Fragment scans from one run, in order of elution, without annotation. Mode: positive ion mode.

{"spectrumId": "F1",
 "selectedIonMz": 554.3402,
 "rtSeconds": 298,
 "peak_list": {"73.027": 7, "80.053": 22, "87.043": 12, "89.060": 52, "102.066": 36, "113.057": 6, "115.074": 6, "117.088": 6, "124.079": 20, "133.084": 100, "142.938": 14, "144.074": 25, "146.092": 24, "166.087": 20, "168.106": 11, "177.107": 32, "188.104": 14, "190.120": 12, "210.113": 6, "221.132": 9, "222.148": 8, "232.127": 8, "254.139": 9, "339.168": 6, "350.171": 6, "375.198": 8, "481.255": 7, "525.288": 7}}

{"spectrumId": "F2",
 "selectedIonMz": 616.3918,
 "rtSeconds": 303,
 "peak_list": {"89.059": 49, "102.067": 48, "124.083": 61, "133.085": 100, "144.078": 40, "146.095": 46, "166.090": 28, "168.108": 23, "177.111": 47, "188.102": 30, "206.780": 30, "265.155": 19, "280.152": 19, "298.071": 18, "341.157": 20, "395.193": 21, "539.994": 40, "613.314": 25}}

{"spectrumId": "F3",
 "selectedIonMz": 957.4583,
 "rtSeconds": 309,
 "peak_list": {"95.048": 15, "97.063": 10, "101.106": 11, "107.086": 9, "151.076": 18, "163.115": 6, "169.082": 5, "179.107": 11, "197.074": 7, "201.127": 5, "207.106": 7, "209.115": 19, "219.136": 8, "221.150": 6, "232.136": 6, "249.152": 9, "297.181": 8, "315.197": 6, "333.207": 12, "399.165": 100, "400.167": 35, "401.180": 8, "509.238": 6, "749.376": 10, "750.374": 7, "925.407": 48, "926.408": 30, "927.397": 6}}

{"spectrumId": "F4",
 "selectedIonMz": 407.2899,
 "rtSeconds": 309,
 "peak_list": {"105.069": 17, "107.086": 17, "119.085": 16, "133.101": 13, "143.085": 15, "145.101": 39, "147.116": 31, "157.101": 25, "159.117": 25, "171.117": 19, "183.116": 17, "185.132": 20, "197.131": 43, "199.148": 34, "211.148": 20, "213.163": 64, "225.164": 28, "227.142": 21, "231.175": 19, "243.137": 81, "244.141": 21, "307.241": 91, "308.244": 23, "317.226": 14, "335.237": 31, "353.247": 100, "354.249": 32, "371.258": 13}}

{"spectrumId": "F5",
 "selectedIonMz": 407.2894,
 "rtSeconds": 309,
 "peak_list": {"105.070": 17, "107.084": 19, "119.084": 22, "131.085": 22, "143.085": 20, "145.100": 45, "147.117": 32, "157.101": 22, "159.116": 33, "171.116": 30, "185.132": 27, "197.132": 57, "199.148": 39, "211.147": 26, "213.163": 76, "214.168": 17, "225.163": 21, "227.143": 20, "231.173": 20, "243.137": 100, "245.153": 22, "271.168": 17, "307.242": 91, "308.246": 20, "335.236": 40, "353.248": 94, "354.249": 23, "371.256": 17}}

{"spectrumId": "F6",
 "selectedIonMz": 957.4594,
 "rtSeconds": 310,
 "peak_list": {"95.049": 9, "101.104": 6, "107.086": 6, "123.079": 8, "135.119": 4, "151.073": 23, "152.080": 5, "163.113": 5, "173.094": 6, "179.107": 14, "191.108": 7, "209.117": 13, "231.136": 7, "249.149": 4, "297.186": 10, "315.194": 11, "316.203": 4, "333.205": 16, "399.168": 100, "400.170": 20, "491.228": 5, "509.238": 6, "731.360": 12, "749.373": 27, "750.377": 15, "925.408": 50, "926.412": 33, "927.419": 9}}

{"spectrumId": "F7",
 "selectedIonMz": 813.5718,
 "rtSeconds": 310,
 "peak_list": {"123.080": 3, "124.081": 3, "243.137": 6, "307.239": 9, "317.229": 3, "335.242": 4, "336.242": 5, "353.247": 100, "354.255": 19, "355.262": 3, "371.258": 62, "372.260": 16, "385.138": 3, "389.268": 87, "390.270": 32, "391.272": 3, "407.277": 64, "408.281": 13, "409.283": 4}}

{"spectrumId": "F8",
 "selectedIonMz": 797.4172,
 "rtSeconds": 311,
 "peak_list": {"95.051": 15, "96.052": 8, "97.064": 5, "99.092": 5, "101.107": 12, "105.071": 5, "113.060": 13, "119.086": 8, "123.079": 5, "137.095": 5, "144.078": 6, "151.075": 26, "161.093": 5, "163.115": 10, "173.130": 6, "177.089": 22, "189.093": 7, "201.120": 7, "229.120": 5, "247.135": 11, "399.166": 100, "400.170": 26, "565.220": 5, "644.018": 5, "747.357": 7, "763.349": 6, "765.369": 33, "766.382": 9}}

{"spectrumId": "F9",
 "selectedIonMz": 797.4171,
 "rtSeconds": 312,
 "peak_list": {"95.050": 18, "101.108": 20, "107.085": 7, "121.100": 7, "123.077": 8, "124.083": 8, "137.095": 13, "151.075": 27, "159.078": 6, "161.095": 9, "163.109": 10, "173.096": 8, "177.090": 19, "189.090": 12, "191.106": 9, "199.106": 7, "207.103": 15, "209.120": 6, "223.099": 6, "229.123": 15, "313.181": 8, "331.191": 10, "399.167": 100, "400.163": 21, "453.178": 9, "747.371": 8, "765.373": 41, "766.381": 22}}

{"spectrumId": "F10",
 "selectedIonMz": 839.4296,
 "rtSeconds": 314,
 "peak_list": {"93.069": 5, "99.093": 3, "101.108": 21, "107.085": 8, "109.098": 4, "121.101": 3, "133.102": 4, "135.080": 4, "137.095": 5, "149.059": 3, "153.094": 4, "161.098": 3, "167.071": 6, "179.109": 4, "189.092": 3, "191.108": 3, "193.122": 3, "299.063": 6, "300.072": 3, "313.180": 3, "399.166": 100, "400.168": 27, "401.172": 5, "429.259": 3, "519.223": 4, "789.375": 3, "807.385": 18, "808.376": 5}}

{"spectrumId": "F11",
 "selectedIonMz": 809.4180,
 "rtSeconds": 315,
 "peak_list": {"95.086": 11, "101.108": 17, "107.085": 18, "109.063": 11, "119.086": 10, "121.101": 12, "123.080": 37, "135.081": 18, "137.096": 16, "151.075": 100, "153.088": 22, "161.095": 12, "163.111": 48, "165.127": 16, "173.097": 11, "175.112": 17, "179.106": 47, "191.105": 23, "203.141": 11, "209.117": 13, "219.138": 20, "297.185": 21, "315.196": 17, "333.208": 10, "399.165": 65, "400.171": 18, "791.388": 38, "792.387": 19}}

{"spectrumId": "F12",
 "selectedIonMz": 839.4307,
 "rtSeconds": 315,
 "peak_list": {"99.090": 3, "101.106": 12, "107.085": 3, "109.063": 3, "121.066": 2, "121.098": 3, "135.079": 2, "151.073": 5, "161.096": 2, "163.114": 4, "165.125": 3, "167.071": 2, "192.108": 2, "207.102": 3, "297.180": 2, "299.073": 5, "313.174": 3, "331.196": 4, "370.130": 2, "399.166": 100, "400.120": 3, "400.170": 29, "625.250": 4, "787.347": 2, "789.369": 4, "790.376": 2, "807.383": 11, "808.396": 7}}

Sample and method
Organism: Homo sapiens
Mass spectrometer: maXis
Preparation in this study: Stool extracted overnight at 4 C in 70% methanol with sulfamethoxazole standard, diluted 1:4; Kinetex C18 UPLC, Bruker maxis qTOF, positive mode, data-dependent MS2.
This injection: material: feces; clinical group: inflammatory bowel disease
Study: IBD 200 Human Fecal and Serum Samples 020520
